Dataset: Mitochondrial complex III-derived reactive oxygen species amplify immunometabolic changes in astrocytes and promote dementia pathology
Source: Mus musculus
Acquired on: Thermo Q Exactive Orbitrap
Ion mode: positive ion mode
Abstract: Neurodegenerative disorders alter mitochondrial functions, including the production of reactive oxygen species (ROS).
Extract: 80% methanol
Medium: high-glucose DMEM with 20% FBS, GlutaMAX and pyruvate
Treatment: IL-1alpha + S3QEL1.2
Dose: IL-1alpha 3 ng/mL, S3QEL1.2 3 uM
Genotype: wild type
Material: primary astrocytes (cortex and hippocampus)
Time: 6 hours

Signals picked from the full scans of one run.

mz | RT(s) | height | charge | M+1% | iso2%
338.050 | 626 | 3.5e6 | - | - | -
132.077 | 626 | 3.4e6 | - | - | -
340.047 | 626 | 3.0e6 | - | - | -
342.044 | 626 | 1.3e6 | - | - | -
552.059 | 626 | 1.2e6 | - | - | -
179.040 | 626 | 1.1e6 | - | - | -
391.053 | 626 | 1.0e6 | - | - | -
553.058 | 626 | 9.1e5 | - | - | -
285.046 | 626 | 7.2e5 | - | - | -
167.048 | 627 | 3.2e6 | - | - | -
707.075 | 627 | 1.2e6 | 1 | 10 | -
721.054 | 627 | 7.9e5 | - | - | -
287.044 | 627 | 5.3e5 | - | - | -
126.022 | 628 | 4.8e7 | 1 | 2 | 4
393.050 | 628 | 9.9e5 | - | - | -
554.056 | 628 | 9.4e5 | - | - | -
773.076 | 628 | 6.7e5 | 1 | 17 | 34
626.080 | 628 | 5.6e5 | - | - | -
290.134 | 629 | 6.2e6 | 1 | 11 | -
251.036 | 629 | 3.1e6 | - | - | -
143.049 | 629 | 1.5e6 | - | - | -
283.049 | 629 | 5.1e5 | - | - | -
147.076 | 630 | 1.4e9 | 1 | 6 | 1
130.050 | 630 | 4.6e8 | 1 | 6 | 1
171.076 | 630 | 4.2e7 | 1 | 8 | -
84.044 | 630 | 1.6e7 | 1 | 5 | -
101.071 | 630 | 1.1e7 | 1 | 5 | -
148.073 | 630 | 1.1e7 | 1 | 4 | -
178.071 | 630 | 2.7e6 | 1 | 6 | -
225.053 | 630 | 9.2e5 | - | - | -
442.059 | 630 | 8.0e5 | - | - | -
523.048 | 630 | 7.4e5 | - | - | -
710.069 | 630 | 6.4e5 | - | - | -
118.086 | 632 | 5.8e6 | - | - | -
389.056 | 632 | 6.1e5 | - | - | -
398.033 | 632 | 5.6e5 | - | - | -
130.045 | 633 | 3.9e6 | - | - | -
147.068 | 633 | 3.3e6 | - | - | -
131.047 | 633 | 1.7e6 | - | - | -
130.043 | 633 | 1.1e6 | - | - | -
129.066 | 633 | 8.0e5 | - | - | -
551.061 | 633 | 7.8e5 | - | - | -
293.145 | 633 | 7.5e5 | - | - | -
169.058 | 634 | 3.8e6 | 1 | 6 | -
81.045 | 634 | 8.5e5 | - | - | -
147.029 | 634 | 8.3e5 | - | - | -
147.122 | 634 | 6.1e5 | - | - | -
660.063 | 634 | 5.7e5 | - | - | -
185.032 | 634 | 5.2e5 | - | - | -
104.070 | 635 | 3.0e6 | 1 | 3 | -
310.113 | 635 | 2.8e6 | 1 | 12 | 13
130.042 | 635 | 7.6e5 | - | - | -
169.985 | 636 | 8.3e5 | - | - | -
274.092 | 636 | 8.2e5 | 1 | 17 | -
292.102 | 636 | 6.6e5 | - | - | -
170.057 | 637 | 1.9e6 | - | - | -
120.065 | 641 | 5.9e6 | - | - | -
163.133 | 641 | 3.1e6 | - | - | -
318.129 | 642 | 5.4e5 | - | - | -
76.039 | 643 | 8.3e6 | 1 | 5 | -
84.044 | 645 | 3.3e6 | - | - | -
117.066 | 645 | 1.3e6 | - | - | -
133.061 | 646 | 5.9e6 | 1 | 4 | -
266.123 | 646 | 6.0e5 | 1 | 14 | -
332.561 | 647 | 7.0e6 | 2 | 22 | -
664.115 | 647 | 5.9e6 | 1 | 24 | 6
686.098 | 648 | 7.5e5 | 1 | 27 | -
155.042 | 648 | 5.0e5 | - | - | -
123.055 | 649 | 2.3e6 | 1 | 7 | -
163.071 | 649 | 2.0e6 | - | - | -
106.050 | 650 | 6.0e7 | - | - | -
76.039 | 650 | 2.9e7 | 1 | 2 | 1
227.114 | 650 | 1.3e7 | 1 | 10 | -
120.065 | 650 | 9.1e6 | 1 | 5 | -
117.066 | 650 | 3.0e6 | 1 | 5 | 12
132.102 | 650 | 8.5e5 | 1 | 11 | -
76.039 | 652 | 2.9e7 | 1 | 2 | -
118.061 | 652 | 9.2e6 | 1 | 4 | -
188.066 | 652 | 6.4e5 | - | - | -
216.063 | 653 | 2.7e7 | 1 | 6 | 1
309.129 | 653 | 1.9e7 | 1 | 11 | 2
284.079 | 653 | 5.9e6 | 1 | 9 | 4
198.052 | 653 | 1.1e6 | 1 | 18 | -
110.071 | 653 | 1.1e6 | 1 | 10 | -
150.076 | 653 | 1.1e6 | 1 | 8 | -
254.019 | 653 | 9.2e5 | - | - | -
106.046 | 653 | 6.4e5 | - | - | -
195.003 | 653 | 5.5e5 | - | - | -
238.045 | 654 | 9.0e6 | 1 | 5 | 2
431.119 | 654 | 1.7e6 | 1 | 14 | -
260.027 | 654 | 1.4e6 | 1 | 6 | -
453.101 | 654 | 1.0e6 | 1 | 12 | -
760.584 | 654 | 9.1e5 | 1 | 58 | -
106.054 | 654 | 8.6e5 | 1 | 16 | 82
418.193 | 654 | 5.3e5 | 1 | 21 | -
106.046 | 654 | 5.1e5 | - | - | -
239.139 | 654 | 5.0e5 | - | - | -
118.086 | 655 | 9.3e6 | 1 | 6 | -
88.039 | 655 | 3.9e6 | 1 | 3 | -
162.076 | 655 | 2.0e6 | 1 | 7 | -
152.047 | 655 | 8.7e5 | - | - | -
171.113 | 655 | 5.8e5 | - | - | -
156.077 | 656 | 4.3e7 | 1 | 7 | 1
212.095 | 656 | 1.0e7 | 1 | 7 | 5
107.053 | 656 | 4.0e6 | - | - | -
104.071 | 656 | 2.2e6 | - | - | -
169.058 | 656 | 2.1e6 | 1 | 5 | -
365.105 | 656 | 1.2e6 | 1 | 19 | -
150.014 | 656 | 1.2e6 | - | - | -
106.053 | 656 | 9.2e5 | 1 | 15 | 77
102.055 | 656 | 9.2e5 | - | - | -
194.084 | 656 | 7.1e5 | - | - | -
175.119 | 656 | 6.9e5 | - | - | -
306.061 | 656 | 6.8e5 | - | - | -
116.071 | 656 | 5.7e5 | - | - | -
147.112 | 656 | 5.1e5 | - | - | -
399.144 | 658 | 2.4e7 | 1 | 15 | 4
83.060 | 658 | 3.7e6 | - | - | -
331.111 | 658 | 2.5e6 | 1 | 12 | -
81.045 | 658 | 8.8e5 | - | - | -
89.107 | 658 | 7.8e5 | - | - | -
136.062 | 658 | 7.7e5 | - | - | -
164.092 | 658 | 7.4e5 | - | - | -
298.096 | 658 | 5.7e5 | 1 | 12 | -
250.093 | 658 | 5.6e5 | - | - | -
176.103 | 659 | 2.5e7 | 1 | 7 | 1
159.076 | 659 | 7.6e6 | 1 | 8 | -
198.085 | 659 | 3.6e6 | 1 | 7 | -
164.074 | 659 | 1.2e6 | 1 | 10 | 7
214.059 | 659 | 8.6e5 | - | - | -
262.050 | 660 | 2.5e7 | 1 | 3 | 3
263.049 | 660 | 7.2e5 | - | - | -
241.129 | 660 | 5.8e5 | 1 | 11 | -
421.111 | 660 | 5.7e5 | - | - | -
340.028 | 660 | 5.7e5 | - | - | -
399.130 | 661 | 1.0e6 | - | - | -
98.071 | 661 | 5.7e5 | - | - | -
222.029 | 661 | 5.6e5 | - | - | -
206.055 | 662 | 4.2e6 | 1 | 5 | -
83.060 | 665 | 3.5e6 | - | - | -
389.121 | 665 | 1.8e6 | 1 | 10 | -
582.210 | 665 | 9.7e5 | 1 | 29 | -
395.161 | 665 | 8.3e5 | 1 | 16 | -
242.126 | 666 | 6.4e5 | - | - | -
367.139 | 667 | 1.0e8 | 1 | 11 | 2
427.106 | 667 | 4.0e6 | 1 | 13 | -
550.205 | 667 | 2.0e6 | 1 | 17 | 3
185.071 | 667 | 1.3e6 | 1 | 5 | 14
184.073 | 668 | 3.8e8 | 1 | 6 | 1
125.000 | 668 | 9.4e5 | - | - | -
184.080 | 671 | 2.0e6 | - | - | -
339.108 | 672 | 1.6e6 | 1 | 11 | -
428.178 | 673 | 8.4e5 | 1 | 20 | -
491.157 | 674 | 5.1e6 | 1 | 18 | 4
513.139 | 674 | 2.1e6 | 1 | 18 | 2
120.065 | 674 | 1.2e6 | - | - | -
219.097 | 674 | 7.9e5 | 1 | 11 | -
156.042 | 674 | 7.8e5 | - | - | -
83.060 | 677 | 3.5e6 | - | - | -
250.047 | 677 | 1.2e6 | 1 | 10 | -
308.091 | 678 | 9.3e7 | 1 | 11 | 4
615.174 | 678 | 2.4e6 | 1 | 27 | 10
245.113 | 678 | 1.4e6 | 1 | 13 | -
637.157 | 678 | 1.0e6 | 1 | 26 | 10
276.119 | 678 | 1.0e6 | 1 | 11 | -
179.048 | 678 | 9.5e5 | - | - | -
131.053 | 681 | 9.1e5 | - | - | -
306.129 | 683 | 7.5e6 | 1 | 12 | 2
329.091 | 683 | 9.2e5 | 1 | 18 | -
330.072 | 684 | 8.1e6 | 1 | 11 | 5
84.044 | 684 | 2.3e6 | 1 | 6 | -
328.111 | 684 | 1.2e6 | 1 | 12 | -
175.071 | 684 | 1.1e6 | - | - | -
148.053 | 684 | 1.1e6 | - | - | -
90.055 | 684 | 8.5e5 | - | - | -
249.108 | 685 | 1.2e7 | 1 | 9 | 1
163.133 | 685 | 3.5e6 | - | - | -
335.063 | 685 | 7.7e5 | 1 | 12 | -
156.077 | 686 | 1.0e7 | 1 | 7 | -
148.065 | 686 | 1.5e6 | 1 | 8 | 14
346.046 | 686 | 1.3e6 | 1 | 11 | 11
158.154 | 686 | 8.3e5 | - | - | -
130.050 | 687 | 3.0e7 | 1 | 5 | 1
102.055 | 687 | 4.5e6 | 1 | 5 | -
149.057 | 687 | 8.4e5 | - | - | -
271.090 | 687 | 8.4e5 | - | - | -
282.118 | 687 | 5.0e5 | 1 | 13 | -
148.060 | 688 | 2.3e8 | 1 | 6 | 1
171.076 | 688 | 3.4e6 | 1 | 8 | -
231.097 | 690 | 1.0e6 | 1 | 12 | -
162.067 | 690 | 5.1e5 | - | - | -
212.095 | 691 | 3.9e6 | 1 | 8 | 5
288.074 | 691 | 1.6e6 | 1 | 11 | -
123.055 | 691 | 1.3e6 | - | - | -
81.045 | 691 | 8.0e5 | - | - | -
98.060 | 691 | 6.3e5 | - | - | -
160.076 | 692 | 6.4e5 | 1 | 17 | 83
310.056 | 692 | 6.1e5 | 1 | 5 | -
192.024 | 692 | 5.8e5 | - | - | -
104.070 | 693 | 1.0e6 | - | - | -
185.092 | 694 | 8.0e5 | 1 | 11 | -
162.076 | 696 | 1.2e8 | 1 | 7 | 1
144.065 | 696 | 1.5e7 | 1 | 7 | 1
116.071 | 696 | 4.0e6 | 1 | 6 | -
184.058 | 696 | 1.5e6 | 1 | 6 | -
114.091 | 696 | 1.0e6 | - | - | -
298.101 | 702 | 7.2e5 | 1 | 8 | -
178.008 | 702 | 5.8e5 | - | - | -
134.045 | 703 | 1.7e7 | 1 | 5 | 1
88.039 | 703 | 1.1e6 | - | - | -
79.021 | 703 | 5.5e5 | - | - | -
116.034 | 703 | 5.1e5 | - | - | -
276.119 | 704 | 4.7e6 | 1 | 11 | 2
470.143 | 707 | 8.2e5 | 1 | 22 | -
275.052 | 709 | 1.7e6 | 1 | 8 | -
297.034 | 709 | 5.0e5 | 1 | 9 | -
205.082 | 710 | 8.7e6 | 1 | 8 | 1
199.044 | 711 | 1.8e6 | 1 | 5 | -
164.055 | 713 | 9.0e6 | 1 | 5 | 1
310.113 | 714 | 1.0e6 | 1 | 12 | -
276.155 | 715 | 9.3e5 | 1 | 12 | -
142.026 | 716 | 8.7e6 | 1 | 2 | 1
277.139 | 716 | 4.0e6 | 1 | 12 | 1
283.045 | 716 | 1.6e6 | - | - | -
164.008 | 716 | 6.9e5 | - | - | -
173.021 | 717 | 1.8e6 | 1 | 3 | -
120.065 | 717 | 1.4e6 | - | - | -
242.077 | 719 | 8.2e6 | 1 | 10 | -
104.071 | 719 | 1.5e6 | 1 | 4 | -
268.102 | 719 | 5.2e5 | 1 | 12 | -
235.092 | 720 | 3.3e6 | 1 | 9 | 1
292.113 | 720 | 1.6e6 | 1 | 12 | -
353.062 | 722 | 1.7e6 | 1 | 6 | -
223.074 | 724 | 1.7e6 | 1 | 9 | 7
260.197 | 724 | 6.6e5 | 1 | 15 | -
83.060 | 725 | 2.8e6 | - | - | -
234.025 | 725 | 1.1e6 | 1 | 5 | -
445.060 | 725 | 6.8e5 | 1 | 10 | -
212.043 | 726 | 4.3e7 | 1 | 5 | 1
423.078 | 726 | 5.3e6 | 1 | 8 | 2
132.077 | 726 | 2.4e6 | 1 | 5 | -
634.114 | 726 | 9.9e5 | 1 | 16 | -
337.171 | 731 | 1.9e6 | 1 | 13 | -
615.154 | 731 | 8.8e5 | 1 | 21 | 7
324.059 | 731 | 5.5e5 | 1 | 9 | -
608.088 | 735 | 3.6e6 | 1 | 21 | 6
625.115 | 735 | 7.9e5 | 1 | 22 | 7
630.070 | 735 | 5.8e5 | 1 | 20 | -
249.054 | 736 | 2.9e6 | 1 | 9 | 4
428.036 | 737 | 1.7e6 | 1 | 10 | 3
499.116 | 737 | 7.0e5 | 1 | 19 | 8
204.086 | 738 | 2.8e7 | 1 | 9 | 1
186.076 | 738 | 9.0e6 | 1 | 9 | 1
138.055 | 738 | 4.0e6 | 1 | 8 | -
144.065 | 738 | 2.0e6 | 1 | 6 | -
168.065 | 738 | 1.5e6 | 1 | 9 | -
126.055 | 738 | 1.1e6 | 1 | 8 | -
243.074 | 738 | 6.9e5 | 1 | 8 | -
335.073 | 738 | 5.0e5 | 1 | 9 | -
144.982 | 741 | 7.3e5 | 1 | 6 | 45
140.011 | 742 | 3.8e6 | - | - | -
98.984 | 742 | 2.6e6 | - | - | -
336.894 | 742 | 1.5e6 | - | - | -
196.961 | 742 | 1.3e6 | - | - | -
116.011 | 742 | 8.1e5 | - | - | -
357.933 | 742 | 5.2e5 | 1 | 14 | 16
414.884 | 743 | 9.3e5 | 1 | 14 | 11
192.032 | 744 | 3.4e7 | 1 | 7 | 5
146.027 | 745 | 5.6e6 | 1 | 6 | 4
416.860 | 745 | 5.0e6 | 1 | 5 | 2
433.886 | 745 | 1.7e6 | 1 | 5 | 3
400.900 | 745 | 1.1e6 | - | - | -
83.060 | 756 | 2.3e6 | - | - | -
243.026 | 759 | 7.9e5 | 1 | 5 | -
291.130 | 765 | 4.8e6 | 1 | 10 | 1
83.060 | 766 | 2.3e6 | - | - | -
243.074 | 769 | 5.9e5 | 1 | 8 | -
438.842 | 771 | 1.3e6 | 1 | 5 | 2
427.095 | 779 | 8.3e5 | 1 | 15 | 9
186.016 | 780 | 1.9e6 | 1 | 3 | 1
310.113 | 781 | 9.9e5 | 1 | 12 | 3
203.150 | 784 | 1.5e6 | 1 | 9 | -
529.986 | 785 | 6.8e5 | 1 | 12 | -
725.925 | 787 | 7.1e5 | 1 | 27 | 19
760.584 | 791 | 6.1e5 | 1 | 51 | -
508.003 | 792 | 2.4e7 | 1 | 12 | 3
570.998 | 792 | 3.5e6 | 1 | 27 | 15
529.969 | 792 | 2.3e6 | 1 | 26 | 18
627.948 | 792 | 9.4e5 | 1 | 24 | 17
525.029 | 792 | 8.0e5 | 1 | 14 | 4
212.095 | 793 | 5.2e6 | 1 | 7 | 5
83.060 | 793 | 2.6e6 | - | - | -
165.051 | 793 | 1.2e6 | 1 | 4 | 13
206.077 | 793 | 6.5e5 | 1 | 6 | 17
136.062 | 795 | 2.8e6 | 1 | 6 | 1
584.088 | 798 | 2.7e6 | 1 | 18 | 5
405.009 | 798 | 2.1e6 | 1 | 10 | 3
422.035 | 798 | 1.5e6 | 1 | 10 | 3
529.985 | 804 | 5.2e5 | 1 | 9 | -
277.103 | 809 | 1.0e6 | 1 | 11 | -
274.014 | 821 | 8.1e5 | 1 | 6 | 4
613.159 | 826 | 9.7e6 | 1 | 25 | 10
189.160 | 826 | 3.7e6 | 1 | 10 | 1
83.060 | 826 | 2.2e6 | - | - | -
635.141 | 826 | 1.1e6 | 1 | 25 | 10
307.083 | 827 | 6.5e5 | 2 | 19 | -
187.000 | 832 | 1.5e6 | 1 | 3 | 2
208.982 | 833 | 8.3e5 | 1 | 4 | -
83.060 | 839 | 1.5e6 | - | - | -
355.019 | 850 | 9.3e5 | 1 | 8 | 3
83.060 | 860 | 1.7e6 | - | - | -
502.002 | 865 | 3.4e6 | 1 | 10 | 4
484.975 | 865 | 2.1e6 | 1 | 10 | 3
168.990 | 865 | 7.7e5 | 1 | 3 | -
506.959 | 865 | 7.6e5 | 1 | 10 | -
133.097 | 873 | 2.8e6 | 1 | 6 | -
116.071 | 873 | 1.4e6 | 1 | 6 | -
483.991 | 880 | 2.6e6 | 1 | 10 | 3
215.016 | 890 | 7.5e5 | 1 | 6 | -
144.102 | 894 | 8.0e5 | - | - | -
161.128 | 902 | 7.8e6 | 1 | 7 | -
144.102 | 902 | 1.1e6 | 1 | 8 | -
246.181 | 911 | 2.1e6 | 1 | 12 | 1
142.948 | 911 | 5.4e5 | - | - | -
523.997 | 924 | 1.8e6 | 1 | 11 | 3
104.071 | 932 | 1.0e6 | - | - | -
84.081 | 937 | 8.3e5 | - | - | -
129.102 | 941 | 1.2e6 | - | - | -
358.200 | 943 | 8.1e5 | 1 | 14 | 4
598.067 | 943 | 6.1e5 | 1 | 19 | -
147.113 | 945 | 1.0e8 | 1 | 7 | -
130.086 | 945 | 2.2e7 | 1 | 7 | -
129.102 | 945 | 1.2e6 | 1 | 7 | -
84.081 | 945 | 1.1e6 | - | - | -
293.218 | 945 | 5.8e5 | 1 | 15 | -
169.095 | 946 | 1.5e6 | - | - | -
148.110 | 946 | 8.0e5 | 1 | 8 | -
104.070 | 953 | 8.4e5 | - | - | -
165.051 | 967 | 7.6e5 | - | - | -
175.111 | 967 | 7.4e5 | 1 | 4 | -
116.070 | 970 | 6.5e5 | - | - | -
175.125 | 971 | 7.5e5 | - | - | -
158.092 | 972 | 8.3e5 | 1 | 7 | -
295.077 | 972 | 5.8e5 | 1 | 6 | -
130.097 | 974 | 5.1e5 | - | - | -
175.119 | 976 | 1.2e8 | 1 | 7 | -
176.116 | 976 | 1.7e6 | 1 | 7 | -
158.092 | 977 | 8.0e5 | - | - | -
197.101 | 979 | 1.6e6 | - | - | -
175.112 | 979 | 6.9e5 | - | - | -
126.055 | 982 | 7.7e5 | - | - | -
163.133 | 984 | 3.9e6 | - | - | -
152.047 | 990 | 7.6e5 | - | - | -
189.134 | 998 | 1.5e6 | 1 | 8 | -
83.060 | 1008 | 1.3e6 | - | - | -
104.070 | 1008 | 9.3e5 | - | - | -
322.076 | 1012 | 2.7e6 | 1 | 12 | 2
344.058 | 1012 | 1.9e6 | 1 | 12 | 3
